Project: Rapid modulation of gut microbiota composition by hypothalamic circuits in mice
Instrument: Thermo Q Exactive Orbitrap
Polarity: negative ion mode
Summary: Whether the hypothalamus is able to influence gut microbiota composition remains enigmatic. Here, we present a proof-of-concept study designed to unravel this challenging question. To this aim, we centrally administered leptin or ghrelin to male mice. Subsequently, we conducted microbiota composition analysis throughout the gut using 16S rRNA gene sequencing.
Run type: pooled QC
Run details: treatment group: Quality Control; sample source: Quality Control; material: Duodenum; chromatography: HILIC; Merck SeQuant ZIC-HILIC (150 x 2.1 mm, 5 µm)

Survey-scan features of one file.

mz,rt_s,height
344.2192,501,6.1e5
332.1648,501,2.9e5
372.2140,501,2.2e5
429.2718,501,9.4e4
429.2177,501,6.6e4
844.6103,501,2.4e4
213.1249,504,3.4e5
334.1772,504,2.8e5
293.1504,504,2.6e5
571.3454,504,7.9e4
248.1140,507,4.1e5
180.0168,507,4.0e5
188.0935,507,3.3e5
144.1041,507,2.5e5
186.0724,507,2.1e5
778.5631,507,2.0e5
183.0004,507,7.5e4
140.0113,507,7.2e4
296.6068,507,6.9e4
324.1928,507,5.0e4
91.0224,507,4.7e4
184.0753,510,6.3e5
132.9930,510,4.0e5
211.0939,510,2.5e5
238.1296,510,1.8e5
230.9985,510,1.5e5
195.1011,510,1.4e5
528.2818,510,1.1e5
273.0199,510,9.6e4
806.5860,510,5.2e4
92.0351,510,4.1e4
666.1626,510,3.2e4
406.1973,510,2.9e4
119.0363,513,7.2e5
427.2562,513,5.9e5
237.0256,513,5.3e5
527.3183,513,4.2e5
255.0723,513,4.0e5
101.0255,513,4.0e5
129.0207,513,3.9e5
99.0096,513,3.4e5
261.1241,513,3.2e5
137.1058,513,3.0e5
298.1772,513,2.8e5
412.2200,513,2.3e5
415.2199,513,2.2e5
276.0175,513,2.2e5
111.0101,513,2.1e5
120.0137,513,1.9e5
500.3084,513,1.8e5
362.1750,513,1.7e5
456.2824,513,1.7e5
182.9811,513,1.4e5
262.1280,513,1.4e5
143.0361,513,1.3e5
172.9587,513,1.1e5
239.0774,513,9.8e4
461.2409,513,9.7e4
405.2137,513,9.2e4
85.0299,513,8.4e4
117.0571,513,6.7e4
193.0362,513,5.8e4
176.0938,513,5.4e4
84.9437,513,4.7e4
115.0413,513,3.8e4
484.3133,513,3.7e4
293.1754,513,3.2e4
141.9868,513,3.1e4
68.9958,517,5.9e5
383.2299,517,4.4e5
71.0139,517,4.1e5
358.1984,517,4.0e5
289.0693,517,4.0e5
227.1406,517,3.7e5
415.2561,517,3.6e5
592.2252,517,1.9e5
144.9929,517,1.9e5
166.9947,517,1.9e5
486.2925,517,1.8e5
112.0530,517,1.8e5
229.0063,517,1.3e5
128.9609,517,1.0e5
557.3302,517,1.0e5
327.0937,517,9.8e4
168.9821,517,9.2e4
447.2270,517,8.2e4
197.0131,517,8.1e4
152.9874,517,6.9e4
84.0096,517,6.0e4
137.0368,517,6.0e4
138.0321,517,5.6e4
159.0674,517,5.6e4
137.0255,517,5.4e4
530.3180,517,5.3e4
82.9466,517,5.3e4
136.0528,517,5.1e4
433.2125,517,4.4e4
114.0209,517,4.3e4
156.0063,517,4.2e4
154.0157,517,4.2e4
